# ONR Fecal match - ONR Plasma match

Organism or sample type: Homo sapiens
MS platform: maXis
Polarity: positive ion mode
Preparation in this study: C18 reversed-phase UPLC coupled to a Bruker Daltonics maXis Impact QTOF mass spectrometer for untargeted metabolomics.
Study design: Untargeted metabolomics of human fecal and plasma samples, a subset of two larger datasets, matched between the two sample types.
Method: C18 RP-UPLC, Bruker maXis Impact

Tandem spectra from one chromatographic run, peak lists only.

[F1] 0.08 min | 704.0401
602.0251 14
644.0103 100
645.0131 11
685.9739 5

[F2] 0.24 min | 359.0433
96.9212 4
112.8952 4
114.8914 3
126.9737 5
132.0032 25
134.0183 4
146.0186 15
160.0340 7
175.0444 5
178.0098 3
180.9026 3
189.0600 5
199.9897 34
203.0763 2
204.0254 22
226.0048 7
241.0165 3
243.0331 8
255.0329 16
256.0369 3
257.0467 15
269.0486 100
270.0504 6
271.0609 3
283.0295 4
287.0586 7
301.0382 33
302.0383 2
315.0546 8
359.0434 67

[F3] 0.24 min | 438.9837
80.9479 12
82.9445 4
96.9209 3
138.9068 2
140.9028 3
160.0329 3
162.0486 4
164.9296 10
171.9980 2
196.8634 4
198.8629 4
199.9902 7
207.0122 2
214.8914 2
222.8903 3
254.8264 2
255.0311 8
256.8195 4
270.0484 2
293.9927 3
323.0215 4
335.0181 3
337.0381 4
381.0222 24
382.0293 3
396.9931 3
403.0070 100
404.0089 14
405.0122 3

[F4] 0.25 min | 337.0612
80.9485 4
82.9442 3
96.9211 9
120.0034 5
132.0028 43
134.0181 3
138.0529 12
146.0189 36
160.0337 12
162.0496 9
164.0296 8
164.9274 7
174.0123 2
175.0455 14
178.0081 16
179.0096 2
180.9023 3
182.0415 8
187.0482 4
189.0628 4
190.0089 3
203.0454 6
203.0762 29
204.0238 64
205.0282 3
217.0562 12
221.0496 12
221.0875 5
233.0517 16
235.0648 6
247.0647 6
261.0464 9
279.0568 63
280.0600 6
293.0758 3
337.0607 100

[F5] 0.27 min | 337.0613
103.9853 4
117.9878 2
120.0040 2
132.0029 50
133.0075 3
134.0184 7
138.0527 12
145.9821 3
146.0187 37
160.0350 7
164.0304 3
174.0121 2
175.0450 25
178.0085 25
182.0420 7
189.0604 6
190.0081 2
191.0771 4
203.0425 3
203.0770 27
204.0246 75
204.0800 2
205.0295 6
217.0552 9
218.0582 2
221.0509 10
221.0868 7
233.0501 16
235.0668 10
247.0631 7
261.0473 11
278.0468 2
279.0564 65
280.0598 5
293.0679 3
337.0618 100

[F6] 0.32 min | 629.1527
132.0654 2
204.0224 2
225.0564 2
279.0552 3
293.0984 5
315.0789 13
316.0859 2
331.0422 8
337.0610 100
338.0648 11
339.0698 2
349.0558 2
393.0193 3

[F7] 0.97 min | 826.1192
146.0599 3
188.0703 32
189.0741 5
205.0972 13
622.0280 100
623.0313 15

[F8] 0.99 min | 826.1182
146.0621 3
159.0921 2
188.0708 33
189.0735 5
205.0976 13
622.0286 100
623.0316 14
624.0342 2

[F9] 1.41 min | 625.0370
393.9710 2
455.9886 2
475.9939 3
477.9898 4
540.0063 11
558.0172 4
622.0291 100
623.0320 17

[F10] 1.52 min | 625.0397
393.9716 2
455.9880 2
475.9930 2
477.9890 4
540.0054 11
558.0162 4
622.0287 100
623.0319 18

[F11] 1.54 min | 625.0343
393.9707 2
475.9938 2
477.9890 4
540.0063 11
558.0174 3
622.0288 100
623.0320 17

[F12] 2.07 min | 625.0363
393.9703 2
455.9890 2
475.9927 2
477.9889 4
540.0066 12
558.0170 3
622.0287 100
623.0316 18

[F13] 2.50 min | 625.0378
393.9706 3
455.9888 2
475.9940 2
477.9890 4
540.0055 12
558.0167 4
622.0283 100
623.0319 18

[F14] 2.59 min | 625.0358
393.9707 3
455.9882 2
475.9947 2
477.9902 4
540.0065 12
558.0156 4
622.0291 100
623.0324 18

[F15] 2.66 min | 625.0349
393.9715 2
475.9949 3
477.9891 4
540.0065 10
558.0159 4
622.0287 100
623.0319 18

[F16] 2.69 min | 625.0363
393.9700 2
455.9872 2
475.9941 2
477.9886 4
540.0060 11
558.0177 4
622.0293 100
623.0320 19

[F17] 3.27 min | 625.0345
393.9709 2
475.9941 2
477.9888 4
540.0057 11
558.0157 3
622.0287 100
623.0316 18

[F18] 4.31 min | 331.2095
84.9616 2
148.0769 2
199.1220 3
211.0668 2
227.0837 2
227.1195 4
240.0907 3
241.0945 3
255.1129 10
256.1203 2
268.0975 2
301.1151 2
329.1936 11
331.2081 100

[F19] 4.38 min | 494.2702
144.0767 4
177.1093 3
332.2221 11
385.0498 7
491.1599 3
491.2618 7
492.2937 3
494.2706 100

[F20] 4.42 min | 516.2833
89.0601 2
333.0558 3
513.2774 2
516.2824 100

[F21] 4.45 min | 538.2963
133.0872 3
535.3192 2
538.2963 100

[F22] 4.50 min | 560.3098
166.0915 3
387.2283 3
557.2955 8
557.8022 4
560.3102 100

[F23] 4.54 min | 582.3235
579.8146 3
582.3226 100

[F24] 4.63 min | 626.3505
394.9759 2
415.9732 3
477.9903 2
478.9951 3
540.0036 2
541.0088 12
542.0115 3
559.0197 4
622.0289 4
623.0317 100
624.0326 29

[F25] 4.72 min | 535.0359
142.0684 6
144.0848 7
183.9515 7
188.0736 42
189.0753 6
201.9620 3
259.9692 5
260.9804 2
276.9336 3
277.9806 6
278.9909 4
293.9583 19
294.9610 4
299.9812 4
300.9943 9
301.9817 26
302.9884 100
303.9905 20
304.9862 9
311.9706 2
313.9795 2
314.9844 2
319.9937 8
320.9942 2
346.9835 4
347.9686 11
348.9767 70
349.9772 10
350.9742 3
489.0272 2
533.0398 2
535.0361 18

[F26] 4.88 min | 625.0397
393.9706 3
455.9870 2
475.9938 2
477.9898 5
540.0060 11
558.0173 4
622.0289 100
623.0317 18

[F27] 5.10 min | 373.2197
133.1023 4
229.9242 6
270.9769 7
313.2003 10
373.2192 100

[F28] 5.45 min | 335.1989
105.0701 100
106.0738 18
139.0694 5
151.0716 4
157.0134 2
229.1195 3
231.1314 6
232.1337 3
243.1371 9
304.2288 4
335.1968 31

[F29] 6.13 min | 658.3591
110.0581 9
135.1187 4
159.1189 4
161.1332 4
175.1555 4
203.1422 8
211.1439 4
215.1749 5
229.1619 6
243.1728 4
297.2281 5
297.2554 5
321.2549 14
339.2670 56
340.2717 10
356.2695 4
448.3200 100
449.3245 32
464.3131 6
466.3339 15
484.3411 14
485.3046 7

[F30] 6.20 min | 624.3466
255.2104 17
256.2145 4
273.2213 4
393.9708 3
413.9782 2
449.2522 3
455.9872 3
475.9939 3
477.9904 5
540.0054 13
558.0144 4
622.0286 100

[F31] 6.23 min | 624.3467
255.2108 5
393.9707 3
413.9764 2
455.9892 3
475.9951 3
477.9892 5
540.0069 13
558.0167 4
622.0291 100

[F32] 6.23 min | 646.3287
217.0341 5
451.2780 11
452.2899 4
469.2914 100
470.2980 23
644.0101 9
646.3281 5

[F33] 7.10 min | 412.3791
102.0927 6
123.1141 8
165.0883 5
255.2330 90
256.2345 15
272.2586 20
273.2598 5
312.2886 100
313.2919 21
412.3813 34

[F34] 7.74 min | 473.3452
140.0377 10
473.3442 100

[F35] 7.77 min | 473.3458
107.0891 3
140.0370 12
207.0574 4
397.1741 3
415.2007 3
473.3440 100

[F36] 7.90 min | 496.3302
321.1371 5
433.2567 5
493.2735 16
494.2800 8
496.3279 100

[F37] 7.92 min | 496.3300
123.0395 9
321.2403 8
343.2122 6
493.2753 12
496.3294 100

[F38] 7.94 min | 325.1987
184.2023 18
186.2216 76
187.2242 12
325.1994 100

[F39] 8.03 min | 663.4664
663.4664 100

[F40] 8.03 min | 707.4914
343.2281 2
425.2921 2
707.4934 100
